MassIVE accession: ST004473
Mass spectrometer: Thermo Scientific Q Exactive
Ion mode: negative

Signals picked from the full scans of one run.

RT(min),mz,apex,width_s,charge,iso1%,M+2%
8.58,140.963,2.8e5,2,-,-,-
8.58,87.009,6.5e5,2,-,-,-
8.58,130.032,5.7e5,2,-,-,-
8.59,164.138,1.3e6,3,-,-,-
8.59,106.041,5.6e5,2,-,-,-
8.59,83.025,3.4e5,6,-,-,-
8.59,317.148,3.3e5,20,-,-,-
8.61,86.000,7.6e5,2,-,-,-
8.61,115.076,6.1e5,1,-,-,-
8.61,87.009,7.5e5,3,-,-,-
8.62,119.017,1.2e6,5,-,-,-
8.62,115.076,5.9e5,3,-,-,-
8.64,86.000,7.6e5,1,-,-,-
8.65,164.006,1.1e6,3,-,-,-
8.67,92.928,4.1e5,12,-,-,-
8.67,141.070,3.1e5,2,-,-,-
8.67,130.145,8.2e5,9,-,-,-
8.68,106.041,7.5e5,1,-,-,-
8.68,87.009,6.5e5,2,-,-,-
8.69,119.017,1.2e6,5,-,-,-
8.69,131.035,2.8e5,7,-,-,-
8.70,86.000,7.2e5,2,-,-,-
8.70,92.035,4.4e5,39,-,-,-
8.70,164.005,7.4e5,9,-,-,-
8.70,73.029,5.8e5,8,-,-,-
8.70,106.041,3.7e5,1,-,-,-
8.71,115.076,6.0e5,2,-,-,-
8.72,130.143,1.1e6,2,-,-,-
8.72,130.030,9.5e5,2,-,-,-
8.72,126.905,7.1e5,40,-,-,-
8.72,87.009,6.8e5,3,-,-,-
8.72,130.133,1.6e6,5,-,-,-
8.72,101.061,4.1e5,2,1,10,-
8.72,103.040,4.0e5,8,-,-,-
8.73,130.145,1.0e6,2,-,-,-
8.74,119.017,1.3e6,1,-,-,-
8.74,115.076,6.4e5,5,-,-,-
8.74,173.004,2.4e5,53,-,-,-
8.74,87.009,6.7e5,3,-,-,-
8.74,265.075,3.3e5,105,-,-,-
8.75,147.045,1.0e6,3,-,-,-
8.75,86.000,7.6e5,2,-,-,-
8.75,140.964,3.1e5,9,-,-,-
8.76,130.031,1.2e6,3,-,-,-
8.77,131.035,4.2e5,4,-,-,-
8.79,130.143,1.2e6,2,1,8,-
8.80,147.045,8.3e5,6,-,-,-
8.80,101.061,4.1e5,2,-,-,-
8.81,115.076,6.1e5,2,-,-,-
8.82,119.017,1.3e6,4,-,-,-
8.84,130.031,1.5e6,6,-,-,-
8.84,141.071,2.9e5,3,-,-,-
8.85,86.000,6.7e5,7,-,-,-
8.85,357.109,2.2e5,14,-,-,-
8.86,87.009,6.6e5,2,-,-,-
8.86,213.094,5.4e5,53,-,-,-
8.86,101.061,4.3e5,3,-,-,-
8.86,164.006,3.3e5,3,-,-,-
8.86,140.964,2.9e5,2,-,-,-
8.88,105.989,7.3e5,4,-,-,-
8.88,115.077,6.0e5,14,-,-,-
8.88,214.070,3.9e5,37,-,-,-
8.88,188.046,7.4e5,30,-,-,-
8.88,242.078,4.2e5,30,-,-,-
8.89,131.035,1.2e6,7,-,-,-
8.89,125.900,2.2e5,4,-,-,-
8.89,130.144,1.7e6,5,1,7,-
8.89,119.947,6.2e5,17,-,-,-
8.89,101.061,4.4e5,14,1,6,-
8.89,190.108,4.1e5,29,-,-,-
8.90,164.004,2.4e5,2,-,-,-
8.90,252.083,2.8e5,40,-,-,-
8.91,75.009,1.1e6,1,-,-,-
8.91,131.044,3.4e5,4,-,-,-
8.91,199.170,3.0e5,152,-,-,-
8.91,141.071,2.6e5,3,-,-,-
8.92,132.094,7.3e5,51,-,-,-
8.92,73.029,5.1e5,2,-,-,-
8.93,131.084,1.4e6,52,1,10,-
8.93,306.050,4.7e5,51,-,-,-
8.93,166.064,3.3e5,28,-,-,-
8.93,377.123,2.4e5,18,-,-,-
8.93,190.043,2.3e5,23,-,-,-
8.93,283.164,1.4e6,20,1,14,-
8.93,226.075,1.3e6,30,1,8,-
8.93,170.080,8.9e5,36,-,-,-
8.93,261.182,8.5e5,18,1,16,-
8.93,103.040,4.0e5,20,-,-,-
8.94,119.017,1.4e6,11,-,-,-
8.94,215.129,7.2e5,24,-,-,-
8.94,293.176,2.4e5,76,-,-,-
8.94,92.928,3.7e5,13,-,-,-
8.94,106.041,3.3e5,2,-,-,-
8.94,228.064,3.0e5,51,-,-,-
8.95,131.035,1.4e6,4,-,-,-
8.95,87.009,6.8e5,3,1,4,-
8.95,73.029,4.9e5,4,-,-,-
8.95,140.964,3.0e5,4,-,-,-
8.98,132.091,1.6e6,52,-,-,-
8.98,140.963,2.9e5,2,-,-,-
8.98,130.030,1.8e6,2,-,-,-
8.98,86.000,6.9e5,2,-,-,-
8.98,131.042,3.8e5,2,-,-,-
8.99,106.041,4.9e5,1,-,-,-
8.99,87.009,6.4e5,3,-,-,-
8.99,294.094,2.5e5,53,1,13,-
8.99,215.065,2.5e5,41,-,-,-
9.00,131.035,1.7e6,4,-,-,-
9.00,128.036,9.7e5,11,-,-,-
9.02,130.031,1.6e6,3,-,-,-
9.03,96.970,1.2e6,114,-,-,-
9.03,116.973,6.8e5,84,-,-,-
9.04,130.144,1.5e6,2,1,7,-
9.05,141.070,3.3e5,5,-,-,-
9.06,73.029,4.7e5,6,-,-,-
9.07,86.000,6.9e5,5,-,-,-
9.07,87.009,6.8e5,2,-,-,-
9.09,119.017,1.2e6,5,-,-,-
9.09,101.025,4.0e5,2,-,-,-
9.09,74.025,2.3e5,11,-,-,-
9.09,140.962,2.6e5,2,-,-,-
9.10,130.144,1.3e6,2,-,-,-
9.11,130.145,1.0e6,1,-,-,-
9.11,86.000,7.4e5,2,-,-,-
9.11,106.041,6.8e5,1,-,-,-
9.11,131.044,2.3e5,7,-,-,-
9.11,129.056,7.6e5,38,-,-,-
9.11,73.029,4.3e5,3,-,-,-
9.11,92.928,3.1e5,13,-,-,-
9.12,140.963,3.2e5,4,-,-,-
9.15,87.009,6.7e5,5,1,4,-
9.15,115.077,5.7e5,7,-,-,-
9.15,101.061,4.1e5,3,-,-,-
9.16,201.113,7.8e5,21,-,-,-
9.17,130.032,8.6e5,3,-,-,-
9.18,73.029,4.3e5,2,-,-,-
9.18,141.070,3.5e5,7,-,-,-
9.20,86.000,7.6e5,5,-,-,-
9.22,119.947,4.7e5,41,-,-,-
9.22,101.061,3.7e5,1,-,-,-
9.22,73.029,4.5e5,4,-,-,-
9.23,86.000,7.9e5,2,-,-,-
9.23,87.009,6.4e5,3,-,-,-
9.23,101.025,3.9e5,3,-,-,-
9.23,123.048,2.7e5,4,-,-,-
9.24,130.038,6.2e5,2,-,-,-
9.25,130.031,1.2e6,5,-,-,-
9.25,131.139,2.2e5,4,-,-,-
9.26,103.040,3.4e5,3,-,-,-
9.27,86.000,7.7e5,3,-,-,-
9.27,115.077,5.6e5,6,-,-,-
9.27,87.045,3.9e5,43,-,-,-
9.27,125.901,3.0e5,14,-,-,-
9.28,130.032,9.7e5,2,-,-,-
9.28,73.029,4.2e5,2,-,-,-
9.29,87.009,6.7e5,4,-,-,-
9.30,141.071,3.5e5,7,-,-,-
9.32,130.144,1.3e6,5,-,-,-
9.32,92.928,2.7e5,17,-,-,-
9.33,123.048,2.8e5,3,-,-,-
9.34,86.000,7.6e5,6,-,-,-
9.34,73.029,4.5e5,6,-,-,-
9.34,101.061,4.2e5,9,-,-,-
9.36,179.038,8.2e5,5,-,-,-
9.37,119.017,1.1e6,21,-,-,-
9.37,115.077,5.4e5,11,-,-,-
9.38,87.009,6.6e5,5,-,-,-
9.38,131.071,2.4e5,54,-,-,-
9.39,131.035,1.7e6,5,-,-,-
9.39,130.031,1.4e6,8,-,-,-
9.39,103.040,4.2e5,8,-,-,-
9.39,74.025,2.2e5,12,-,-,-
9.40,126.905,6.0e5,5,-,-,-
9.41,288.077,5.9e5,51,1,16,-
9.42,130.144,1.3e6,10,-,-,-
9.42,179.038,8.0e5,2,-,-,-
9.42,87.009,6.6e5,1,1,3,-
9.42,134.865,2.5e5,86,-,-,-
9.43,140.963,3.6e5,2,-,-,-
9.43,123.048,2.9e5,5,-,-,-
9.44,86.000,8.1e5,6,-,-,-
9.44,179.038,7.9e5,8,-,-,-
9.44,87.009,6.6e5,4,-,-,-
9.44,73.029,4.8e5,5,-,-,-
9.45,128.072,2.5e5,49,-,-,-
9.45,131.140,2.2e5,3,-,-,-
9.46,106.041,3.2e5,1,-,-,-
9.46,131.035,1.7e6,3,-,-,-
9.50,124.984,2.4e5,58,-,-,-
9.50,130.142,3.7e5,3,-,-,-
9.50,101.061,3.5e5,4,-,-,-
9.53,87.009,6.3e5,46,-,-,-
9.53,130.029,5.4e5,4,-,-,-
9.54,125.900,3.3e5,14,-,-,-
9.54,143.991,2.3e5,56,-,-,-
9.54,132.868,3.9e5,112,-,-,-
9.55,126.905,6.1e5,3,-,-,-
9.56,130.144,7.9e5,4,-,-,-
9.57,119.017,7.9e5,4,-,-,-
9.57,103.040,3.6e5,5,-,-,-
